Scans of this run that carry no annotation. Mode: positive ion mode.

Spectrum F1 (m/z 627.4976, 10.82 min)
```
x: 245.150; h: 4
x: 331.224; h: 13
x: 332.227; h: 4
x: 356.068; h: 4
x: 562.521; h: 5
x: 624.032; h: 11
x: 625.393; h: 24
x: 625.482; h: 74
x: 627.498; h: 100
```

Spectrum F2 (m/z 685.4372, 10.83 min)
```
x: 683.529; h: 1
x: 685.436; h: 100
```

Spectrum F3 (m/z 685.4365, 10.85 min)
```
x: 685.437; h: 100
```

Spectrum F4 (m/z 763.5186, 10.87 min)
```
x: 101.070; h: 100
x: 102.073; h: 4
x: 419.255; h: 3
x: 607.394; h: 2
x: 701.509; h: 22
x: 702.511; h: 11
x: 703.524; h: 4
x: 727.520; h: 2
x: 760.478; h: 4
x: 761.463; h: 2
```

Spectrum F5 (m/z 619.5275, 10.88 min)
```
x: 321.238; h: 9
x: 323.255; h: 28
x: 324.260; h: 5
x: 413.977; h: 3
x: 477.988; h: 5
x: 540.003; h: 12
x: 558.015; h: 5
x: 617.459; h: 5
x: 617.514; h: 15
x: 619.527; h: 100
```

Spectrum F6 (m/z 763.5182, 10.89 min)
```
x: 101.070; h: 100
x: 419.251; h: 5
x: 637.523; h: 4
x: 693.558; h: 5
x: 701.512; h: 22
x: 702.514; h: 16
x: 703.515; h: 7
x: 706.477; h: 4
x: 727.524; h: 3
x: 761.470; h: 4
```

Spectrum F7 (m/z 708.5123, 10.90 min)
```
x: 495.269; h: 22
x: 551.332; h: 16
x: 607.392; h: 14
x: 608.395; h: 8
x: 637.513; h: 8
x: 663.456; h: 15
x: 664.460; h: 6
x: 706.151; h: 78
x: 706.482; h: 100
x: 706.816; h: 52
```

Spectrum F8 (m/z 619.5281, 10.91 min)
```
x: 321.240; h: 4
x: 323.254; h: 28
x: 324.261; h: 6
x: 455.990; h: 6
x: 477.990; h: 6
x: 540.005; h: 27
x: 558.017; h: 8
x: 617.450; h: 5
x: 617.510; h: 7
x: 619.527; h: 100
```

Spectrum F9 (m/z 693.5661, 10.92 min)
```
x: 115.033; h: 1
x: 331.223; h: 3
x: 353.265; h: 3
x: 527.410; h: 2
x: 637.511; h: 3
x: 638.527; h: 2
x: 680.601; h: 2
x: 691.476; h: 2
x: 691.967; h: 1
x: 693.565; h: 100
```

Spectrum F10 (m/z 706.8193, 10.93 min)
```
x: 419.255; h: 84
x: 420.256; h: 36
x: 495.270; h: 26
x: 551.333; h: 26
x: 607.389; h: 23
x: 637.525; h: 38
x: 663.456; h: 19
x: 703.526; h: 19
x: 704.525; h: 11
x: 706.817; h: 100
```

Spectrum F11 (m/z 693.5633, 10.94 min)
```
x: 331.221; h: 1
x: 341.284; h: 1
x: 353.267; h: 5
x: 363.281; h: 1
x: 379.286; h: 1
x: 527.399; h: 1
x: 637.533; h: 2
x: 638.534; h: 1
x: 691.453; h: 1
x: 693.564; h: 100
```

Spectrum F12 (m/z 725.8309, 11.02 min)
```
x: 489.062; h: 3
x: 685.435; h: 76
x: 686.441; h: 33
x: 687.444; h: 8
x: 689.518; h: 3
x: 706.618; h: 4
x: 723.562; h: 3
x: 725.832; h: 100
```

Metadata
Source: Homo sapiens
Acquired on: maXis
Preparation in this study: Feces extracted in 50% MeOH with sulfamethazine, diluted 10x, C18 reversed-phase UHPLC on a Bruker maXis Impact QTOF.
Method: C18 RP-UHPLC, Bruker maXis Impact
Clinical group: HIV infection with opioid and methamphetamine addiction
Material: feces
Treatment: no buffer
Extract: 50% methanol
Data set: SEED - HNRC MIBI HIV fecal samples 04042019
